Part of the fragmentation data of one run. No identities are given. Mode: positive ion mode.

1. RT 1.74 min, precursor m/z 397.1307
82.945:126
162.049:125
164.929:1000
180.904:238
200.971:129
203.051:647
217.066:841
221.002:162
222.887:122
244.869:247

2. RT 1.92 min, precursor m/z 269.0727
136.929:125
150.971:195
151.934:49
164.930:167
178.981:63
196.978:49
269.074:1000

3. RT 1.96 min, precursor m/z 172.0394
56.963:1000
56.997:32
114.124:937
121.954:618
130.046:440

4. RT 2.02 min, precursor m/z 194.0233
56.964:144
58.063:1000
80.947:670
80.962:126
82.943:536
136.000:341
145.913:202

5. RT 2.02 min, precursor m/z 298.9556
80.947:1000
128.989:69
135.002:572
164.927:102
182.894:77
186.998:63
208.884:63
208.920:70
262.893:65
262.981:206

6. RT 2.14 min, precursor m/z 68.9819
68.967:636
68.981:1000
69.033:247
69.068:201
69.249:109

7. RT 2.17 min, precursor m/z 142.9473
82.945:25
86.990:63
124.938:44
142.947:1000

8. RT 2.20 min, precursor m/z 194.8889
80.947:108
98.985:84
130.963:128
135.001:35
140.916:152
166.934:146
176.867:169
176.894:276
176.921:117
194.888:1000

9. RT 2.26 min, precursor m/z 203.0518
74.929:629
80.947:337
82.942:330
112.987:410
113.008:292
138.963:453
142.949:485
152.978:1000
164.928:525
166.957:340

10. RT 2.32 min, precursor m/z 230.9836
78.982:287
84.960:604
96.994:229
106.982:283
115.007:595
118.991:227
122.974:441
124.988:1000
166.960:361
175.970:440

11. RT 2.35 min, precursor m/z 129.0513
68.997:1000
72.935:48
76.995:34
87.008:164
97.002:180
109.025:142

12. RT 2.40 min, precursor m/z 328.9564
84.959:102
120.964:96
124.989:315
136.930:1000
168.979:146
224.945:113
230.979:99
238.961:148
264.937:109
310.974:146

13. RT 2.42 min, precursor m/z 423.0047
124.989:715
127.005:158
168.979:524
186.989:994
210.988:175
230.979:1000
246.912:195
316.975:161
317.981:263
326.992:200

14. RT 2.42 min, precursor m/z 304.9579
98.981:105
126.086:56
127.035:148
136.930:1000
173.027:59
178.888:66
181.032:78
200.963:157
223.000:58
304.961:273

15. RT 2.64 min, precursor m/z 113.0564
62.982:1000
68.981:135
76.927:144
76.963:227
76.996:395
84.956:349
94.962:140
95.010:669
95.037:51

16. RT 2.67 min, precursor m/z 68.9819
68.998:1000

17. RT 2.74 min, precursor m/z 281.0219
62.981:232
86.060:49
118.994:60
135.002:75
162.997:1000
163.999:53
181.010:61
217.007:125
244.998:54
263.003:58

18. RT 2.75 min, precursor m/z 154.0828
90.479:1000
90.522:37
126.948:396
136.931:684

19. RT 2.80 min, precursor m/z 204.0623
83.964:557
84.959:84
85.027:76
134.082:363
138.970:808
153.978:373
154.976:479
157.983:1000

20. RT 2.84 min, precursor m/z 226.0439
70.063:477
136.931:222
136.946:61
138.050:608
155.950:535
170.049:216
181.947:37
187.915:994
194.956:603
226.045:1000

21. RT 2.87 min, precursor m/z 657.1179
318.069:101
332.024:108
384.024:294
491.960:96
528.075:149
529.079:127
635.136:89
637.115:389
639.111:81
657.116:1000

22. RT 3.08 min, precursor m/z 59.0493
58.065:253
58.951:127
58.960:245
59.049:1000
59.356:16

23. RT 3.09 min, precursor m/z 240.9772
136.927:99
142.946:254
172.935:103
181.015:161
181.043:71
187.029:172
202.930:85
208.911:89
208.944:137
240.975:1000

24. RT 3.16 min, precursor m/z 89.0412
56.940:95
59.031:1000
60.974:125
60.986:247
61.009:65
70.982:63
71.930:49
75.025:125
84.960:55
89.041:145

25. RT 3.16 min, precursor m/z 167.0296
116.986:83
130.981:46
134.886:174
134.955:54
136.980:32
137.006:30
148.956:53
148.998:32
149.020:140
167.031:1000

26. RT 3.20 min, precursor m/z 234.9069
84.960:167
115.008:143
136.932:180
175.096:254
189.008:787
198.862:185
216.977:167
217.002:146
225.895:380
234.909:1000

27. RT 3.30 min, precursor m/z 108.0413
79.052:83
89.904:74
90.976:64
94.064:52
98.955:136
98.973:51
99.007:82
108.042:1000

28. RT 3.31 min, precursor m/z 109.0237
60.951:47
76.925:243
76.997:36
79.012:62
80.994:120
90.979:453
109.024:1000

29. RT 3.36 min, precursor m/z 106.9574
62.983:79
74.931:729
75.002:439
77.017:1000
87.939:67
88.951:422
88.989:178
89.020:131
97.957:245
106.956:345

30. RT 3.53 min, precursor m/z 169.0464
60.984:137
95.007:227
118.919:441
119.008:254
123.002:115
133.022:105
134.941:131
136.930:1000
141.037:161
150.947:147

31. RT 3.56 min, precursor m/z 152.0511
76.927:367
86.954:338
119.975:410
124.923:48
133.978:528
134.024:402
134.884:389
135.023:394
136.029:1000
136.081:57

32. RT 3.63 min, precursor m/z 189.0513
134.942:70
143.000:48
143.031:28
145.015:99
152.980:39
156.980:51
170.915:32
170.990:76
171.060:39
189.050:1000

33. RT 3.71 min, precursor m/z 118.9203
55.932:41
68.981:80
73.084:51
86.956:175
86.995:54
88.998:50
90.903:192
90.986:38
101.008:1000
118.921:550

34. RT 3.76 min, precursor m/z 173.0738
68.981:587
98.992:752
100.075:302
116.931:428
124.962:817
136.930:1000
140.952:536
141.001:274
154.969:452
173.074:295

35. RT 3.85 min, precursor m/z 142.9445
82.944:58
98.908:48
106.957:116
110.976:52
111.011:36
115.004:47
124.934:69
125.001:40
133.975:98
142.946:1000

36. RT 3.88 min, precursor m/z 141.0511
62.983:187
76.928:1000
80.948:248
82.945:515
94.946:264
108.976:240
121.955:407
122.912:509
122.970:383
122.989:229

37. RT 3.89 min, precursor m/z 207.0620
58.961:509
80.947:593
84.960:1000
115.007:346
117.925:526
120.951:440
146.999:335
147.015:552
174.927:502
174.971:421

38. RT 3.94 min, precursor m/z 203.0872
84.960:73
98.981:94
122.968:393
134.941:80
136.985:120
138.964:99
152.979:1000
166.995:175
171.062:316
185.003:65

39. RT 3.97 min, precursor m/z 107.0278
56.963:135
59.007:914
62.989:166
74.931:1000
75.002:999
77.015:114
78.983:113
88.953:330
89.018:408
90.996:87

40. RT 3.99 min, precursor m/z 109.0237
56.963:49
58.950:76
76.925:322
76.997:29
78.021:201
79.011:102
90.978:730
91.008:23
95.009:52
109.024:1000

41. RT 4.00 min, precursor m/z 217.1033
80.945:108
84.959:159
111.040:119
138.977:112
152.902:168
154.909:107
166.991:117
180.916:165
198.930:121
217.103:1000

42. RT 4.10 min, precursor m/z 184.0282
58.961:172
90.952:26
100.970:90
133.910:137
166.045:73
166.912:142
166.956:89
167.911:133
174.924:66
184.030:1000

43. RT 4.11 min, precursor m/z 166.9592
78.041:35
84.959:24
88.952:78
104.057:34
109.934:26
120.079:178
120.952:200
121.083:1000
134.958:26
138.963:51

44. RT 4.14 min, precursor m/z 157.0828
82.987:701
92.898:100
92.971:304
92.992:1000
102.943:680
112.989:407
118.999:145
124.936:539
140.067:103
157.081:665

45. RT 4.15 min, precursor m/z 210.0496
69.032:139
84.960:281
90.892:19
105.030:125
121.992:48
128.942:118
173.001:92
173.951:62
210.050:1000

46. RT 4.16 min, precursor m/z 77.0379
51.021:334
51.142:104
51.396:90
59.003:1000
77.035:572

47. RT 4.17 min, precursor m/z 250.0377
67.981:450
73.082:44
160.043:578
166.987:102
178.055:72
186.023:264
199.941:43
204.032:1000
218.932:111
232.948:86

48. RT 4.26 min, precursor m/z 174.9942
80.947:84
84.960:117
100.953:73
117.011:111
126.997:131
128.983:47
142.917:279
149.982:72
152.884:165
174.993:1000

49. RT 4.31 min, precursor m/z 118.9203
58.066:43
62.947:40
62.982:77
68.981:47
86.959:133
88.994:37
90.904:106
90.977:47
101.008:1000
118.920:291

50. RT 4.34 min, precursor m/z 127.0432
70.978:99
95.007:722
98.935:37
108.952:305
109.024:1000
110.023:32
110.947:177
124.909:53

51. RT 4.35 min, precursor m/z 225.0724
84.082:728
84.958:786
120.905:408
150.918:391
156.960:1000
160.934:672
164.893:528
192.940:686
194.965:378
206.911:529

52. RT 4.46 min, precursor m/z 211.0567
84.960:496
157.927:270
166.936:516
168.031:301
174.874:411
178.948:288
178.983:310
192.939:1000
193.010:230
211.060:507

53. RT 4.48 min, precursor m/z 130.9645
58.937:32
84.960:1000
98.984:69
102.939:106
102.996:50
113.074:43
130.964:348

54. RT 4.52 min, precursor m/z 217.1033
74.932:117
84.958:105
98.973:134
156.948:92
184.954:125
191.898:119
198.905:130
198.937:115
198.996:106
217.102:1000

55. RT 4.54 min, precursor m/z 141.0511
90.976:49
94.952:43
108.953:107
108.988:20
109.025:61
112.945:31
122.955:30
122.973:26
123.004:72
141.052:1000

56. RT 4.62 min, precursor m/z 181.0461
84.959:1000
93.010:160
116.932:161
116.974:102
120.983:211
121.006:111
134.941:308
143.039:117
145.026:178
150.960:219

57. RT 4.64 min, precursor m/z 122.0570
55.932:334
56.965:221
72.982:1000
77.039:197
84.961:352
89.970:576
90.902:425
104.955:275
116.932:194
122.060:710

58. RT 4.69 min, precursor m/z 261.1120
84.956:31
146.961:73
192.885:32
198.880:32
208.924:28
217.102:119
218.881:45
224.905:33
243.101:145
261.111:1000

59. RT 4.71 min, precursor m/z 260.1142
216.900:58
223.776:48
227.835:56
227.890:76
227.936:96
227.965:46
233.890:40
242.916:61
243.132:33
260.114:1000

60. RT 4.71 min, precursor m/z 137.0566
56.962:74
58.952:40
60.938:172
68.981:40
74.932:80
86.954:32
88.995:104
105.003:26
118.920:1000
119.007:103

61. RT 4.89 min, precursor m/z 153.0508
84.957:259
88.906:216
88.953:1000
93.013:251
95.009:174
104.959:657
116.935:354
120.953:724
122.968:503
136.010:231

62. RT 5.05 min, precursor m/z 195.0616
84.958:1000
127.929:199
133.003:79
139.040:127
147.022:78
148.957:207
155.889:98
162.904:117
167.897:87
169.910:97

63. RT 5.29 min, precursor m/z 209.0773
55.052:222
84.957:554
96.996:268
100.971:294
132.963:274
134.939:426
161.037:229
172.932:303
190.973:269
209.078:1000

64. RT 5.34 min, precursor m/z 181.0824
84.960:988
93.012:237
116.934:299
116.971:225
123.041:1000
136.038:258
136.905:451
144.963:182
150.965:205
162.940:150

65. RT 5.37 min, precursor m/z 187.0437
68.982:1000
86.992:171
109.065:279
124.965:425
136.929:983
138.979:496
141.036:300
154.972:217
168.989:246
169.016:178

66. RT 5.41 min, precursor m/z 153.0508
84.959:273
88.950:1000
90.992:359
92.905:260
93.009:182
104.959:355
120.949:461
121.004:404
122.965:659
153.054:436

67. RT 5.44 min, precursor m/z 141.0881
67.934:216
74.929:114
75.000:239
76.926:1000
79.013:417
90.980:193
95.006:173
109.021:108
122.991:208
134.945:171

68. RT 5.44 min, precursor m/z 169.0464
56.965:329
90.949:115
90.996:371
95.007:299
104.941:195
118.919:562
119.008:321
133.026:142
136.930:1000
140.948:110

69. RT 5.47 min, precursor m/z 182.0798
116.053:62
116.984:50
130.963:65
131.938:95
149.993:34
150.931:36
151.921:89
164.053:58
165.050:67
182.077:1000

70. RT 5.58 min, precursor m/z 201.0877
80.947:159
84.958:100
118.921:170
128.959:82
136.932:1000
136.963:68
140.958:88
147.898:72
150.911:55
164.931:73

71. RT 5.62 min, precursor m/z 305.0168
84.996:134
150.968:304
169.016:197
197.012:735
198.989:135
215.024:140
255.876:108
261.132:118
273.093:177
287.126:1000

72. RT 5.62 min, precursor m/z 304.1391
132.103:50
215.021:54
244.939:65
259.009:100
269.935:58
271.838:48
286.925:87
287.870:60
288.855:96
304.141:1000

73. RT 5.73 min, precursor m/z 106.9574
59.009:120
73.876:42
74.930:1000
75.001:417
77.016:836
88.950:159
93.010:146
97.952:158
105.009:70
106.957:611

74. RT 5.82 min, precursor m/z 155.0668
72.938:304
76.997:394
90.902:815
91.998:344
95.007:1000
108.973:359
118.921:376
122.929:317
123.004:537
124.958:413

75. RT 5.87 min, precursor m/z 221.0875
84.959:1000
128.985:466
134.936:402
140.933:487
145.930:426
166.992:734
179.025:593
188.881:399
188.911:1000
221.090:502

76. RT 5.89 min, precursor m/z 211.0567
68.981:114
84.960:1000
100.974:117
146.929:209
148.964:193
161.015:215
168.926:149
178.956:401
179.062:177
192.898:120

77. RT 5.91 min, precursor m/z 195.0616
56.963:94
58.064:133
72.986:89
84.960:1000
118.944:227
136.047:88
150.867:279
158.951:107
163.126:119
186.904:151

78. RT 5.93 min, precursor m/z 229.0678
83.046:104
84.957:89
98.977:171
130.088:42
162.975:48
169.139:68
178.881:90
196.925:50
210.998:81
229.067:1000

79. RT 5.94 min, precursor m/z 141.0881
76.927:1000
78.982:198
79.014:705
95.082:197
106.957:136
109.024:163
122.915:546
122.956:375
136.080:189
136.930:214

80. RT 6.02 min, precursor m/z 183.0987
79.052:157
90.995:155
118.921:408
132.942:127
133.025:386
136.930:1000
138.964:139
145.903:143
150.994:168
183.100:462

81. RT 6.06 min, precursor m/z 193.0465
57.071:262
60.986:286
84.959:1000
116.972:215
137.025:250
142.911:153
144.943:192
156.964:171
164.938:170
172.931:222

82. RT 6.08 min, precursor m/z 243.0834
56.963:97
84.959:218
178.882:100
178.896:115
206.925:199
211.109:87
219.843:161
224.934:92
225.072:105
243.082:1000

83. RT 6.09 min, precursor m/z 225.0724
84.958:1000
100.990:188
135.031:231
142.929:269
144.921:242
160.988:276
180.960:186
192.938:375
193.080:265
207.097:168

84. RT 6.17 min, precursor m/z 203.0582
84.959:437
122.970:206
134.942:466
138.962:219
138.972:170
152.978:1000
154.980:148
163.894:186
166.993:366
170.987:389

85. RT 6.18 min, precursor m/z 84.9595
56.943:108
56.966:148
84.959:1000

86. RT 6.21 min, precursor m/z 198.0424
67.980:155
84.959:1000
95.087:173
102.947:244
110.100:151
152.040:551
152.898:179
162.935:172
175.925:228
198.039:186

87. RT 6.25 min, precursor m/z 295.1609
90.037:84
181.043:114
182.078:1000
194.874:80
211.966:104
230.957:256
249.146:160
251.162:88
277.099:114
277.135:84

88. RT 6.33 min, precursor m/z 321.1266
145.018:189
187.000:79
189.043:405
215.056:76
233.069:1000
252.932:100
259.084:271
277.097:733
303.141:403
321.123:794

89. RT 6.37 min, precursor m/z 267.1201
85.943:189
123.042:392
136.927:219
161.063:162
179.102:396
188.905:172
191.067:278
216.939:235
221.122:191
267.121:1000

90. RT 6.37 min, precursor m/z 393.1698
211.084:150
277.089:115
307.781:85
331.152:312
332.155:80
335.097:126
347.122:83
349.161:197
375.156:407
393.169:1000

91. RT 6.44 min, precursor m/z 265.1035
134.961:169
135.038:315
160.898:201
177.083:361
191.066:190
208.141:291
229.083:167
232.908:189
246.960:303
265.103:1000

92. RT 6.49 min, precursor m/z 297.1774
88.978:57
177.112:94
200.802:42
216.935:46
236.877:58
246.955:45
251.073:53
260.999:42
265.151:1000
297.177:197

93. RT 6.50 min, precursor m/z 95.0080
67.054:53
76.927:77
76.997:20
80.002:33
92.992:182
95.008:1000

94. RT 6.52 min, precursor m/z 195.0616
56.966:154
80.947:79
84.959:1000
98.973:114
98.984:88
130.970:62
136.046:76
163.011:81
167.066:90
177.897:47

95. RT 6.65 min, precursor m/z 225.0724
90.975:41
115.037:31
192.937:204
193.062:39
201.883:90
206.926:38
206.996:107
207.104:25
207.174:42
225.073:1000

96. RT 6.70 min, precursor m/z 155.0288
75.000:118
76.998:152
90.903:260
90.979:95
92.992:191
95.008:1000
122.926:108
123.002:87
124.963:122
136.932:194

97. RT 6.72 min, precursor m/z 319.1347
189.045:173
226.893:136
233.068:157
243.865:160
268.919:223
272.976:171
286.928:189
287.109:1000
301.145:164
319.135:870

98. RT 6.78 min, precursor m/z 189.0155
84.958:1000
111.935:214
122.930:416
129.009:515
140.975:296
144.930:572
152.901:268
152.977:759
156.939:406
170.976:361

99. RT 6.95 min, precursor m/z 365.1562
189.039:59
233.067:130
245.095:51
259.085:69
277.094:53
303.108:48
321.119:160
333.152:96
347.167:107
365.153:1000

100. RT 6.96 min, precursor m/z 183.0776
117.039:174
118.930:95
122.930:110
132.978:101
136.928:247
139.051:292
145.018:638
152.058:161
161.063:1000
183.076:417

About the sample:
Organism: Mus musculus
Mass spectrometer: 6545 Q-TOF LC/MS
Study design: Bronchoalveolar lavage fluid from mice with or without induced acute respiratory distress syndrome (ARDS) was profiled by untargeted metabolomics. ARDS mice were treated with engineered extracellular vesicles carrying IL10 or IL4, compared with LPS-only and sham groups and healthy controls.
Preparation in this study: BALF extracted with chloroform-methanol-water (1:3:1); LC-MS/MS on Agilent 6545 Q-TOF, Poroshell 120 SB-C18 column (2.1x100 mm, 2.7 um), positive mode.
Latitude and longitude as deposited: 40.00 N, 83.02 W
Extract: chloroform-methanol-water (1:3:1)
Treatment: LPS-induced ARDS, no EV
Material: bronchoalveolar lavage fluid
Health: ARDS model
Project: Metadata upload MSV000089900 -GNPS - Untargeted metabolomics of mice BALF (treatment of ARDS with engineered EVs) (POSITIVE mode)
